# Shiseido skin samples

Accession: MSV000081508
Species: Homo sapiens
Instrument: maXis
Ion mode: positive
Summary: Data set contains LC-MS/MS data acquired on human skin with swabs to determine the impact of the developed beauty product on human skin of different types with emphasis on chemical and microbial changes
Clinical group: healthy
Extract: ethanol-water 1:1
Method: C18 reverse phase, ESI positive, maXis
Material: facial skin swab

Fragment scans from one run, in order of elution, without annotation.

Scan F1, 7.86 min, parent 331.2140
83.085(19)
132.086(11)
145.054(19)
167.044(17)
167.063(23)
189.043(20)
189.217(3)
198.082(24)
201.021(15)
218.866(10)
219.057(23)
249.925(15)
251.072(12)
259.887(6)
263.081(28)
264.085(12)
268.145(5)
281.091(9)
307.105(11)
307.130(15)
308.902(9)
311.294(35)
312.295(9)
313.298(24)
323.244(9)
331.210(100)

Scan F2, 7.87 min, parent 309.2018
111.119(18)
139.057(13)
154.055(11)
176.072(13)
178.060(21)
189.170(11)
215.062(7)
219.054(6)
254.876(9)
263.079(21)
267.177(8)
280.954(2)
287.192(8)
307.104(36)
307.165(5)
307.220(4)
309.200(100)

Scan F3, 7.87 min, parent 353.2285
145.054(12)
163.029(10)
189.045(10)
191.152(6)
218.938(5)
220.091(10)
237.063(1)
251.072(4)
254.854(7)
290.928(2)
307.090(9)
308.928(6)
311.297(5)
313.289(8)
331.300(5)
334.894(5)
351.135(14)
351.232(6)
351.280(9)
353.229(100)

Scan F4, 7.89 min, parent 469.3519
93.069(10)
178.130(8)
308.052(2)
312.301(7)
401.203(2)
407.325(8)
407.772(3)
423.807(8)
434.386(4)
449.164(5)
453.210(4)
453.342(4)
466.092(1)
466.316(6)
467.303(5)
467.522(2)
467.841(6)
469.349(100)

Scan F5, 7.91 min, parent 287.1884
154.057(20)
163.027(22)
184.887(16)
199.174(23)
200.934(25)
218.944(23)
223.917(21)
237.067(32)
251.887(19)
263.080(21)
263.776(5)
267.258(22)
269.178(21)
270.889(23)
285.282(14)
287.190(100)

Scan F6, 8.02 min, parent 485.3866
117.090(5)
209.116(14)
224.903(13)
239.071(26)
272.873(7)
292.047(4)
311.210(8)
325.258(13)
391.857(8)
421.818(11)
442.842(12)
482.351(25)
483.361(100)

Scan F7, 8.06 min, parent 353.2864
175.129(42)
189.039(19)
221.075(50)
223.117(43)
305.133(69)
308.953(56)
309.148(66)
311.081(49)
313.308(57)
329.290(71)
331.292(57)
332.301(43)
349.275(48)
349.995(52)
350.268(73)
351.023(10)
351.178(62)
351.289(100)

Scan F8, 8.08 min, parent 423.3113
133.087(3)
173.080(3)
185.007(5)
202.147(5)
222.909(3)
223.125(4)
240.920(4)
254.102(4)
267.149(5)
279.193(3)
288.919(1)
300.888(2)
308.906(4)
309.911(2)
335.158(3)
338.867(4)
342.274(5)
360.846(7)
376.909(5)
379.212(2)
383.290(1)
394.792(1)
395.233(2)
398.243(5)
400.244(2)
410.366(7)
420.688(2)
421.295(3)
423.313(100)

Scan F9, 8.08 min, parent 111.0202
97.952(100)

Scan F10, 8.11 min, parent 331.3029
167.125(14)
167.182(14)
273.076(15)
313.290(12)
331.304(100)

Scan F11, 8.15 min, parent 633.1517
265.163(30)
291.231(27)
300.091(14)
355.064(19)
413.283(14)
421.279(16)
448.115(9)
463.263(15)
490.740(21)
512.127(6)
524.685(12)
542.396(20)
552.331(25)
553.300(19)
559.121(20)
567.388(19)
567.772(21)
587.409(18)
601.412(27)
618.739(10)
623.472(7)
629.422(14)
630.425(38)
631.398(21)
631.471(100)

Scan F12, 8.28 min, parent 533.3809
107.069(10)
252.819(8)
298.707(3)
311.286(6)
312.297(10)
342.014(3)
411.726(3)
455.371(8)
499.382(9)
507.287(13)
531.330(12)
531.399(29)
531.476(5)
533.385(100)

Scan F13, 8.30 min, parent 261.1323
134.982(10)
166.934(13)
182.089(8)
213.914(9)
243.914(5)
245.154(9)
259.149(8)
261.130(100)

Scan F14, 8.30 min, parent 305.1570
118.039(2)
162.906(7)
173.026(2)
263.893(8)
281.905(8)
305.161(100)

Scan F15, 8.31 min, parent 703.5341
87.036(1)
113.061(1)
133.086(1)
237.007(1)
241.139(1)
251.122(1)
269.186(1)
279.228(1)
309.279(1)
357.195(1)
363.284(1)
396.401(1)
417.215(1)
437.228(1)
447.196(1)
490.791(1)
492.256(1)
522.798(1)
535.444(1)
601.377(1)
604.591(1)
618.712(1)
637.690(1)
637.736(1)
658.710(1)
663.071(1)
664.748(1)
686.700(1)
686.760(1)
698.569(1)
700.583(1)
700.777(1)
701.464(1)
703.533(100)

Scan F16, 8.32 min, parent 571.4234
117.960(8)
164.918(9)
199.002(11)
221.942(7)
257.137(6)
268.853(7)
332.127(8)
340.874(5)
344.365(5)
368.892(10)
382.836(4)
385.891(6)
386.882(6)
413.274(4)
420.830(7)
423.334(7)
429.345(11)
430.321(7)
432.338(8)
440.773(7)
458.845(7)
460.788(6)
462.814(5)
471.326(100)
472.332(13)
473.320(6)
483.753(7)
500.932(8)
506.694(5)
522.368(8)
538.036(7)
539.389(4)
540.400(7)
556.731(4)
569.405(29)

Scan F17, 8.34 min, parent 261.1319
220.915(12)
225.918(8)
255.910(8)
261.130(100)

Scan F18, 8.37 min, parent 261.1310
211.921(7)
261.131(100)

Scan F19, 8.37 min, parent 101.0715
80.255(3)
101.073(100)

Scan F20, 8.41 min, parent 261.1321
219.865(13)
220.902(15)
261.130(100)

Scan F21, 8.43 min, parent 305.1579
162.905(10)
200.098(7)
218.930(9)
220.944(1)
239.133(9)
255.904(10)
257.890(9)
305.159(100)

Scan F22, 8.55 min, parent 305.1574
256.925(7)
263.893(17)
271.856(7)
281.893(9)
305.159(100)

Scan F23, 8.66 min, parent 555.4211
186.156(19)
194.902(5)
246.285(5)
297.046(5)
306.857(12)
308.850(5)
380.835(16)
384.847(16)
391.124(14)
400.800(12)
406.745(11)
418.804(21)
420.230(19)
432.979(16)
443.361(16)
443.774(17)
463.777(9)
483.375(19)
506.816(14)
521.777(12)
525.384(35)
531.378(14)
534.231(10)
552.416(13)
553.316(24)
553.446(24)
555.420(100)

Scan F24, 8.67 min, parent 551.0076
115.965(18)
186.109(27)
229.918(18)
250.931(28)
266.100(5)
279.908(18)
391.018(13)
469.358(15)
469.395(100)
470.381(46)
471.379(23)
482.297(14)
486.747(17)
511.264(13)
528.007(23)
530.766(9)

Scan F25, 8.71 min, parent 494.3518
158.963(20)
237.149(25)
281.137(10)
320.833(17)
327.252(3)
338.961(15)
362.850(4)
382.821(20)
400.830(17)
410.702(5)
411.346(12)
420.814(18)
478.346(5)
483.873(31)
494.351(100)

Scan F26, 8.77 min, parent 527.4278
161.014(6)
208.910(7)
225.223(4)
381.306(4)
400.825(4)
411.336(4)
422.790(3)
441.378(3)
460.807(2)
482.333(7)
511.650(4)
525.272(2)
525.308(6)
525.343(3)
525.407(8)
525.450(5)
527.425(100)

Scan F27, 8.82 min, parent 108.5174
108.093(100)

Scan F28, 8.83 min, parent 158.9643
90.976(100)
158.966(18)

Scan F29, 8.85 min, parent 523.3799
171.186(11)
175.998(3)
190.907(11)
217.174(3)
242.852(11)
331.240(7)
345.264(5)
359.270(16)
360.852(18)
363.316(13)
364.869(5)
420.814(10)
430.809(14)
431.826(9)
509.993(9)
523.375(100)

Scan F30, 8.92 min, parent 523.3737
81.071(28)
107.010(7)
135.085(41)
301.210(29)
304.854(24)
322.865(8)
344.821(32)
355.935(32)
362.838(16)
371.220(26)
406.986(15)
428.842(35)
430.795(31)
442.780(21)
460.785(27)
463.950(10)
471.835(25)
498.801(8)
499.049(12)
499.232(10)
523.371(100)
